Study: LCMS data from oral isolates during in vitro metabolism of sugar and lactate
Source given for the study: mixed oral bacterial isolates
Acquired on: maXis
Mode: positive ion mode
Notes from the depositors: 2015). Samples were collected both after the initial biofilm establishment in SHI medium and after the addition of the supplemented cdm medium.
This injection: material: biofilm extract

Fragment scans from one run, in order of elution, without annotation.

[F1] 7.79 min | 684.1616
500.166;8%
521.141;18%
522.142;12%
638.161;21%
639.158;12%
654.168;14%
656.169;100%
657.170;58%
658.169;11%
684.159;16%

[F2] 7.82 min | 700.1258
604.140;20%
616.175;22%
644.008;34%
654.126;33%
657.180;18%
672.132;100%
673.139;83%
690.140;49%
691.141;25%
700.127;42%

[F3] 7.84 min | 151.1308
94.074;4%
106.068;4%
107.072;4%
120.081;22%
128.984;4%
133.088;4%
134.095;31%
135.104;100%
136.106;20%
151.132;33%

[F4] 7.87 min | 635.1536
274.952;11%
498.146;14%
565.062;11%
615.190;12%
616.178;100%
617.182;42%
619.183;14%
632.171;17%
633.173;13%
635.148;63%

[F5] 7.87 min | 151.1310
107.072;2%
119.075;3%
120.080;7%
121.086;5%
134.097;38%
134.941;2%
135.104;100%
135.160;2%
136.107;10%
151.131;14%

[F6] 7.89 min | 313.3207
142.157;20%
172.170;20%
173.175;11%
174.171;10%
175.920;9%
177.924;11%
247.240;13%
250.192;9%
269.129;10%
313.321;100%

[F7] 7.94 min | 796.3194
557.203;13%
614.184;17%
616.174;100%
617.179;46%
618.178;14%
656.007;14%
663.120;12%
746.626;13%
772.085;14%
783.823;16%

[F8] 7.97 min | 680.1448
498.175;8%
507.886;8%
519.126;8%
521.133;20%
594.162;8%
638.153;30%
654.169;16%
655.184;14%
656.168;100%
657.180;12%

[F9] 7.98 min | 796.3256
141.002;7%
174.037;6%
490.488;7%
557.168;10%
558.163;8%
614.173;7%
616.176;100%
617.179;36%
618.176;15%
663.628;6%

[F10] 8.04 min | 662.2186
437.191;12%
466.120;11%
544.156;12%
558.168;12%
559.168;28%
617.182;39%
618.181;100%
619.189;26%
662.214;15%
662.226;24%

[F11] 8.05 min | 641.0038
119.082;55%
295.109;56%
327.102;44%
355.129;84%
356.154;46%
430.177;45%
532.854;45%
559.908;48%
616.177;100%
641.006;84%

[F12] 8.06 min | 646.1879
242.985;4%
320.971;5%
417.501;5%
423.336;4%
602.257;4%
610.692;5%
622.014;4%
631.174;4%
644.011;100%
646.179;12%

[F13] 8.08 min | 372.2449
120.990;14%
240.065;13%
268.264;16%
279.974;14%
306.995;14%
328.997;13%
336.840;13%
346.086;14%
348.001;14%
372.242;100%

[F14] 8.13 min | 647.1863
347.001;8%
385.962;8%
401.039;9%
550.959;8%
573.171;11%
599.145;8%
631.178;10%
644.009;100%
645.009;33%
647.187;8%

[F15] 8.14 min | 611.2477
243.106;17%
404.453;18%
416.156;19%
475.404;17%
520.904;18%
548.816;17%
555.162;100%
556.166;20%
557.161;81%
611.256;20%

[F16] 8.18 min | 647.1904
149.945;11%
283.130;11%
437.785;11%
584.076;13%
614.161;16%
620.885;11%
624.167;12%
644.011;100%
645.010;64%
647.200;13%

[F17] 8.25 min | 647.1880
421.871;8%
480.394;12%
571.154;9%
571.209;7%
595.128;8%
601.197;10%
616.171;9%
644.009;100%
644.113;8%
645.016;53%

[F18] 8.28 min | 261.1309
122.098;11%
156.002;10%
160.983;12%
168.010;10%
171.943;14%
182.949;10%
203.139;20%
222.190;10%
259.171;13%
261.130;100%

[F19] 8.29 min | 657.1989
555.161;4%
557.162;27%
558.159;9%
559.159;3%
614.176;10%
616.175;100%
617.177;40%
618.180;10%
619.182;3%
634.169;4%

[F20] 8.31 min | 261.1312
110.975;7%
113.134;9%
136.074;7%
170.969;8%
194.935;9%
203.139;13%
222.181;13%
244.156;8%
250.938;10%
261.129;100%

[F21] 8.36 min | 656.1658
337.105;7%
338.106;6%
339.108;9%
498.145;4%
557.163;31%
558.162;9%
598.160;4%
614.184;6%
616.175;100%
617.179;49%

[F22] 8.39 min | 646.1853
229.949;6%
321.981;6%
337.105;27%
480.224;6%
565.828;6%
593.022;6%
631.158;8%
632.160;8%
644.008;100%
646.188;11%

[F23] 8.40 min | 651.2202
199.095;5%
296.933;6%
337.104;100%
338.107;30%
339.107;7%
357.037;6%
508.348;5%
614.174;13%
616.166;8%
649.594;6%

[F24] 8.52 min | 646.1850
521.219;6%
553.362;4%
581.246;7%
604.159;5%
613.253;8%
631.151;5%
632.177;5%
644.007;100%
644.099;4%
646.182;27%

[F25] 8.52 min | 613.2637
306.007;7%
343.134;7%
368.817;7%
458.120;7%
498.142;11%
499.159;7%
555.162;14%
556.167;12%
557.162;100%
558.163;39%

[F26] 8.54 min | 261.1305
119.977;12%
156.961;15%
195.085;13%
197.981;13%
214.926;14%
220.928;12%
221.014;13%
222.176;13%
259.165;25%
261.132;100%

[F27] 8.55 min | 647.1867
222.909;13%
542.147;13%
558.740;13%
572.160;18%
603.169;28%
631.152;13%
644.009;100%
645.019;58%
645.280;22%
647.185;21%

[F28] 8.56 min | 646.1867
424.889;5%
498.218;5%
582.250;5%
603.166;11%
615.560;5%
616.168;7%
631.169;14%
632.157;6%
644.009;100%
646.188;20%

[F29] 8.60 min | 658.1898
323.157;12%
370.186;12%
557.158;52%
558.160;14%
593.233;13%
614.165;12%
615.186;16%
616.176;100%
617.180;79%
618.174;24%

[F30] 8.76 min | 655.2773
208.113;12%
342.886;12%
557.166;32%
595.074;13%
614.184;13%
616.174;100%
617.181;35%
618.183;16%
619.165;13%
652.122;21%

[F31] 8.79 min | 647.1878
372.161;8%
480.974;8%
590.621;8%
596.453;10%
604.162;8%
604.848;8%
614.750;8%
623.018;8%
644.008;100%
645.011;37%

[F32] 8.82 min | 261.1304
163.147;9%
178.955;11%
181.054;9%
183.087;10%
203.028;11%
208.895;8%
212.982;8%
227.040;10%
259.282;17%
261.129;100%

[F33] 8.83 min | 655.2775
251.080;13%
355.127;20%
412.158;15%
492.214;16%
558.159;21%
559.187;15%
593.248;13%
614.189;21%
616.174;100%
617.175;24%

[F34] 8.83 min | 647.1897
367.350;12%
549.861;13%
572.137;11%
587.867;11%
603.170;26%
629.159;14%
631.170;17%
644.014;100%
645.014;54%
647.185;27%

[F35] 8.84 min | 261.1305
133.100;5%
136.920;7%
156.137;7%
160.918;8%
203.147;7%
208.946;7%
244.934;6%
259.116;10%
259.276;7%
261.131;100%

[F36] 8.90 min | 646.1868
398.007;4%
427.947;5%
544.745;5%
560.171;6%
563.242;5%
572.133;4%
631.167;4%
642.833;5%
644.007;100%
646.187;14%

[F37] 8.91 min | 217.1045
97.996;8%
121.030;8%
135.101;6%
138.926;10%
151.935;8%
175.967;9%
180.998;9%
205.084;7%
215.125;8%
217.103;100%

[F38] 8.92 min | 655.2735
516.928;14%
542.499;15%
546.213;17%
557.156;42%
558.155;16%
601.159;14%
614.170;20%
616.174;100%
617.171;55%
652.138;14%

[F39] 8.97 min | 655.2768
241.137;11%
251.083;12%
267.154;10%
284.122;12%
375.937;11%
454.141;12%
509.821;11%
557.154;23%
616.172;100%
617.173;25%

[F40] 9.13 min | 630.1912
395.197;10%
498.140;15%
557.160;28%
558.162;15%
571.179;27%
572.183;30%
573.182;10%
595.011;9%
628.190;15%
630.192;100%

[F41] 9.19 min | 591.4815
135.013;13%
196.162;12%
337.158;14%
341.238;13%
510.994;13%
517.448;13%
522.822;12%
566.946;12%
581.251;12%
591.474;100%

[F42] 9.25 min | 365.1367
254.044;12%
263.229;12%
273.041;11%
289.934;11%
323.171;11%
327.191;12%
339.211;9%
350.304;9%
351.288;11%
365.134;100%

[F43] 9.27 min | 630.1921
498.144;9%
499.155;5%
557.159;40%
558.164;14%
560.176;5%
571.179;44%
572.176;6%
616.168;8%
628.203;7%
630.190;100%

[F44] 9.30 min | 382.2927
100.022;12%
133.070;13%
169.064;13%
273.133;13%
309.029;16%
313.281;14%
313.949;12%
331.007;15%
354.110;15%
382.292;100%

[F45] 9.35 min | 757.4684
134.089;9%
134.999;10%
163.918;10%
289.941;9%
361.954;9%
569.645;9%
623.053;9%
640.138;9%
755.894;10%
757.468;100%

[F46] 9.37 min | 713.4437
121.062;5%
216.927;6%
267.108;5%
369.191;5%
451.913;5%
529.157;5%
644.006;8%
644.020;8%
699.517;6%
713.441;100%

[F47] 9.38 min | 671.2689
404.163;6%
465.188;6%
480.209;15%
481.215;7%
498.156;6%
557.159;9%
630.191;24%
631.192;9%
653.255;16%
669.416;100%

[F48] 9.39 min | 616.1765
156.961;11%
331.953;12%
358.332;13%
412.785;13%
534.164;12%
557.159;50%
558.166;43%
559.188;11%
614.185;12%
616.174;100%

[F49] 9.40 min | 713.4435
189.078;10%
461.769;9%
479.134;8%
483.150;10%
526.830;8%
629.798;9%
632.178;8%
647.993;8%
665.096;8%
713.440;100%

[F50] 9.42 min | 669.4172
404.169;11%
419.178;8%
480.280;9%
526.104;10%
557.168;9%
630.191;47%
631.194;19%
651.508;11%
653.257;9%
669.416;100%

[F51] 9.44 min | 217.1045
101.950;8%
132.937;11%
157.103;11%
159.997;10%
168.116;9%
174.997;7%
176.974;8%
211.153;7%
215.136;9%
217.104;100%

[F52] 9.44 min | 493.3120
155.067;7%
157.008;7%
233.910;7%
279.877;9%
295.235;7%
356.917;8%
372.153;7%
388.896;7%
435.958;8%
493.312;100%

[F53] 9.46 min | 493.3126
127.040;4%
186.922;4%
211.101;5%
253.961;4%
341.227;4%
419.176;4%
429.925;4%
441.833;5%
456.166;5%
493.313;100%

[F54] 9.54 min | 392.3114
264.257;55%
280.894;56%
292.860;55%
292.941;54%
308.953;62%
330.996;65%
345.194;54%
349.012;100%
390.281;87%
392.309;69%

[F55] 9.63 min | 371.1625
112.114;12%
135.121;12%
209.197;12%
220.911;12%
247.908;11%
318.999;12%
336.291;11%
339.989;11%
351.020;13%
371.161;100%

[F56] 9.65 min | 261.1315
128.950;10%
148.977;10%
176.081;9%
190.946;9%
203.136;10%
212.982;9%
248.184;8%
258.277;12%
259.281;16%
261.130;100%

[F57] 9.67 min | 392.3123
208.958;11%
227.100;13%
261.852;11%
285.721;10%
291.934;12%
338.999;13%
346.997;10%
349.017;14%
360.014;10%
392.313;100%

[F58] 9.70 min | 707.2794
247.902;7%
365.134;100%
366.137;48%
367.133;14%
367.175;7%
554.332;7%
602.026;8%
644.012;10%
650.011;8%
705.431;7%

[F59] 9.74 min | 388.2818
149.025;11%
219.004;10%
247.072;10%
305.906;20%
334.288;13%
349.179;20%
360.285;11%
366.021;13%
370.003;12%
388.283;100%

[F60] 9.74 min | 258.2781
151.044;18%
188.930;15%
189.023;14%
202.196;17%
205.940;12%
226.135;14%
233.208;13%
240.269;12%
256.301;33%
258.277;100%

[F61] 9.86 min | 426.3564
129.074;10%
168.999;9%
302.145;10%
319.186;9%
368.022;15%
375.952;13%
384.146;10%
421.078;10%
424.766;12%
426.356;100%

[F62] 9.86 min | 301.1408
128.947;9%
209.013;11%
245.239;9%
257.245;8%
258.238;9%
259.160;9%
263.840;10%
275.232;11%
283.160;9%
301.139;100%

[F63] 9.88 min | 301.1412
173.127;8%
182.083;8%
206.897;8%
210.980;6%
216.918;7%
232.103;6%
264.946;8%
269.143;7%
285.223;8%
301.140;100%

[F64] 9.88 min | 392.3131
191.009;10%
278.933;10%
328.990;10%
349.003;11%
351.005;12%
359.999;11%
373.968;11%
388.029;11%
390.293;20%
392.313;100%

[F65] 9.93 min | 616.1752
245.932;12%
376.280;11%
378.209;11%
498.150;16%
504.957;12%
540.257;14%
557.160;54%
558.156;15%
614.192;25%
616.175;100%

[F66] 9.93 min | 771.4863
135.001;20%
360.887;15%
447.418;15%
565.695;13%
607.764;15%
637.809;16%
678.725;12%
683.050;14%
710.720;13%
771.486;100%

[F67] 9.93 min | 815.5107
184.073;62%
185.078;13%
292.301;14%
335.184;12%
350.885;13%
404.909;12%
416.744;13%
443.868;13%
813.681;33%
815.509;100%

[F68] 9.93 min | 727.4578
111.115;9%
288.919;9%
356.898;10%
367.133;9%
468.930;12%
628.789;9%
640.155;9%
656.307;9%
681.995;9%
727.454;100%

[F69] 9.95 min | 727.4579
136.918;11%
158.967;10%
229.126;12%
273.136;11%
307.080;11%
375.100;11%
434.169;10%
450.345;10%
492.036;13%
727.458;100%

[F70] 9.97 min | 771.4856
214.116;7%
455.325;5%
524.922;5%
591.986;6%
685.393;5%
697.697;5%
733.777;6%
737.205;7%
768.382;6%
771.483;100%

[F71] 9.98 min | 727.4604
134.999;6%
164.012;7%
289.125;8%
389.882;6%
475.981;6%
532.900;7%
539.767;6%
574.501;6%
583.138;8%
727.458;100%

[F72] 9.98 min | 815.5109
125.004;12%
134.999;11%
171.062;11%
184.073;52%
185.077;11%
441.892;11%
447.785;10%
644.042;11%
813.690;29%
815.513;100%

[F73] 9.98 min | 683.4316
264.263;6%
336.935;7%
478.877;7%
490.981;6%
530.183;6%
596.779;6%
639.635;7%
643.994;6%
645.199;8%
683.431;100%

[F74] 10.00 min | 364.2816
107.966;11%
140.143;12%
187.047;11%
259.071;11%
282.976;10%
318.099;11%
325.983;9%
331.271;13%
349.069;10%
364.283;100%

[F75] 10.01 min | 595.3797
127.036;7%
256.164;9%
280.987;7%
301.889;8%
469.270;10%
490.849;7%
510.194;7%
567.232;21%
568.231;10%
595.377;100%

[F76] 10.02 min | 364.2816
129.072;15%
172.921;16%
282.139;17%
303.275;14%
305.938;14%
321.279;18%
327.230;15%
349.267;31%
362.246;15%
364.280;100%

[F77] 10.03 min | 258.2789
132.110;16%
152.866;13%
161.135;14%
177.931;16%
185.901;14%
244.962;13%
250.945;17%
251.112;11%
251.137;14%
258.279;100%

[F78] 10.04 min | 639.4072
162.941;4%
199.097;4%
324.945;4%
380.178;3%
413.250;4%
553.300;9%
576.812;4%
600.075;4%
608.264;4%
639.406;100%

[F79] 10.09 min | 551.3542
188.908;4%
199.093;8%
214.119;5%
259.109;4%
273.150;4%
306.910;4%
384.173;5%
426.240;5%
465.245;11%
551.355;100%

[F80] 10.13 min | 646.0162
90.982;5%
134.999;4%
322.867;4%
331.228;4%
607.921;4%
625.082;4%
643.214;4%
644.009;100%
644.208;4%
646.017;11%

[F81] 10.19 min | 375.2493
99.990;7%
111.038;7%
135.001;9%
160.930;8%
184.073;7%
199.139;10%
254.929;7%
353.882;8%
372.721;8%
375.249;100%

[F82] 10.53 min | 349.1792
194.907;10%
251.923;10%
296.978;9%
317.990;15%
334.274;11%
337.056;11%
338.003;15%
338.193;11%
347.179;11%
349.180;100%

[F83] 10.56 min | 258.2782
121.067;27%
140.143;25%
174.114;20%
186.129;21%
211.116;30%
216.965;25%
216.991;26%
238.981;16%
242.108;24%
258.277;100%

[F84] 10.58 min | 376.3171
128.984;11%
184.076;9%
210.185;11%
233.062;13%
262.100;13%
265.173;12%
309.208;19%
309.856;11%
339.113;10%
376.316;100%

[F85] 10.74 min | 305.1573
107.078;10%
149.025;10%
158.072;10%
221.873;13%
240.964;13%
245.031;10%
272.985;16%
287.237;11%
303.232;10%
305.158;100%

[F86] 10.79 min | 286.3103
136.918;6%
193.122;5%
195.177;6%
216.927;5%
229.141;6%
232.176;6%
268.294;6%
269.302;6%
284.290;8%
286.311;100%

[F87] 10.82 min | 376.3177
158.957;9%
163.928;10%
170.904;5%
198.974;6%
212.999;5%
285.267;6%
325.239;6%
331.119;7%
348.244;9%
376.317;100%

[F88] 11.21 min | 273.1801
109.112;5%
158.959;9%
174.894;5%
211.207;14%
212.205;10%
229.216;6%
230.220;35%
231.215;7%
248.222;6%
273.178;100%

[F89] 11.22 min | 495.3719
229.217;30%
267.162;39%
268.166;24%
275.208;21%
285.174;91%
303.183;100%
371.298;33%
371.798;27%
380.304;33%
495.370;22%

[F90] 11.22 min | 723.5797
267.161;10%
285.172;22%
303.182;13%
374.302;100%
375.305;28%
495.371;13%
496.375;10%
497.378;6%
513.378;11%
542.450;5%

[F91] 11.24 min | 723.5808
267.164;30%
285.171;22%
303.185;16%
374.301;100%
375.309;35%
399.283;11%
495.369;21%
496.372;24%
513.379;12%
723.572;14%

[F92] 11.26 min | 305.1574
161.134;10%
162.013;12%
205.072;12%
231.170;9%
245.227;10%
285.173;13%
289.186;9%
303.193;12%
303.239;9%
305.157;100%

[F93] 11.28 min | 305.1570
135.010;11%
169.020;14%
171.138;13%
173.131;14%
184.128;11%
217.188;13%
271.259;11%
289.254;11%
296.200;11%
305.157;100%

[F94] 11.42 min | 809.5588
104.107;21%
184.073;100%
226.956;16%
288.923;17%
332.954;15%
369.038;17%
389.972;16%
424.811;16%
626.581;20%
710.859;15%

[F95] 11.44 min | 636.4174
150.126;100%
151.129;20%
172.134;13%
264.263;12%
344.806;14%
512.796;14%
525.371;18%
611.241;28%
612.252;16%
616.183;13%

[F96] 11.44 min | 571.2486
157.098;13%
525.248;26%
531.259;100%
532.263;48%
533.265;14%
543.250;12%
544.256;16%
545.255;12%
561.263;16%
571.250;35%

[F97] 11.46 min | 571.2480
509.278;9%
525.250;21%
531.263;100%
532.259;27%
533.252;8%
543.260;15%
549.294;9%
551.800;8%
561.264;15%
571.246;22%

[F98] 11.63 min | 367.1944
123.121;14%
147.117;11%
159.113;11%
161.135;11%
193.117;14%
223.117;12%
327.223;12%
337.231;14%
365.206;11%
367.193;100%

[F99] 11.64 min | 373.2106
149.003;13%
149.071;11%
149.950;11%
168.007;12%
171.122;11%
267.938;12%
268.972;12%
271.839;17%
330.005;12%
373.210;100%

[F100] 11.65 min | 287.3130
128.061;50%
133.102;50%
155.186;71%
217.106;57%
238.041;59%
241.080;63%
267.112;54%
268.301;54%
283.907;53%
287.312;100%

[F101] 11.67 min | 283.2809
199.092;21%
207.094;28%
208.095;25%
214.099;38%
215.108;23%
222.114;62%
241.121;53%
243.121;30%
252.124;100%
264.126;40%

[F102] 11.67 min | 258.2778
141.073;81%
147.112;93%
150.021;100%
227.091;91%
228.861;81%
232.932;97%
234.931;79%
241.165;86%
256.261;86%
256.304;79%

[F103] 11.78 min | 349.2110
151.095;9%
211.026;10%
254.072;11%
292.264;8%
301.122;11%
309.215;17%
310.988;9%
343.182;10%
347.093;8%
349.208;100%

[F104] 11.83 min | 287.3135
111.113;49%
135.075;21%
148.120;26%
159.118;25%
174.897;19%
206.028;23%
212.932;19%
232.868;37%
247.905;26%
287.315;100%

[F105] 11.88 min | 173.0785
131.996;8%
133.100;5%
137.076;9%
154.079;8%
158.097;6%
170.990;7%
173.080;100%

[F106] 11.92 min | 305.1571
121.102;13%
156.089;13%
163.114;11%
217.106;11%
239.160;13%
260.244;11%
269.223;12%
286.273;12%
303.187;12%
305.157;100%

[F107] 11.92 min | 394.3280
168.038;11%
184.072;17%
203.145;10%
207.823;31%
249.952;12%
349.009;15%
350.021;9%
392.196;10%
392.295;10%
394.326;100%

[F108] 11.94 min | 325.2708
98.980;12%
128.954;8%
184.879;7%
196.140;8%
198.096;10%
215.096;7%
231.046;9%
279.242;11%
311.308;12%
325.270;100%

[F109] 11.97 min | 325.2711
108.003;7%
124.128;9%
193.197;8%
257.108;6%
283.267;7%
284.965;6%
297.239;8%
311.297;7%
317.122;7%
325.271;100%

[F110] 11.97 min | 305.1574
135.119;12%
151.115;14%
153.083;10%
190.869;9%
199.145;14%
259.237;12%
265.115;13%
265.173;12%
267.102;8%
305.156;100%

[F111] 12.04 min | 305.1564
94.084;9%
105.076;8%
158.929;8%
211.098;7%
228.921;7%
233.147;9%
238.185;8%
281.144;7%
290.148;7%
305.159;100%

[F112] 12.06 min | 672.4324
194.935;18%
226.953;19%
262.920;17%
380.947;17%
392.831;15%
490.920;21%
499.890;18%
610.952;21%
670.650;19%
672.432;100%

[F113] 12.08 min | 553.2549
214.964;6%
229.126;6%
270.983;6%
332.976;6%
398.905;6%
419.181;13%
478.929;7%
498.196;6%
529.670;5%
553.252;100%

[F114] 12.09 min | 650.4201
174.947;11%
244.984;11%
264.212;10%
282.290;11%
319.173;10%
510.275;10%
594.414;11%
601.720;15%
647.846;11%
650.418;100%

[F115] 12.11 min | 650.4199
210.182;10%
226.950;10%
264.263;11%
271.013;11%
306.868;10%
465.866;11%
516.928;11%
639.313;11%
647.461;10%
650.420;100%

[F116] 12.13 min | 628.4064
133.086;9%
226.947;6%
343.967;6%
383.238;8%
555.480;8%
580.139;7%
580.187;7%
603.190;6%
611.036;9%
628.408;100%

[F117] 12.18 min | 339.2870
110.973;8%
135.006;8%
182.904;8%
272.949;9%
282.815;8%
330.251;8%
337.208;8%
337.239;9%
337.263;15%
339.287;100%

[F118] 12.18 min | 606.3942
166.091;6%
318.875;6%
336.315;5%
341.848;5%
472.913;5%
544.535;6%
586.860;9%
602.902;7%
603.441;6%
606.390;100%
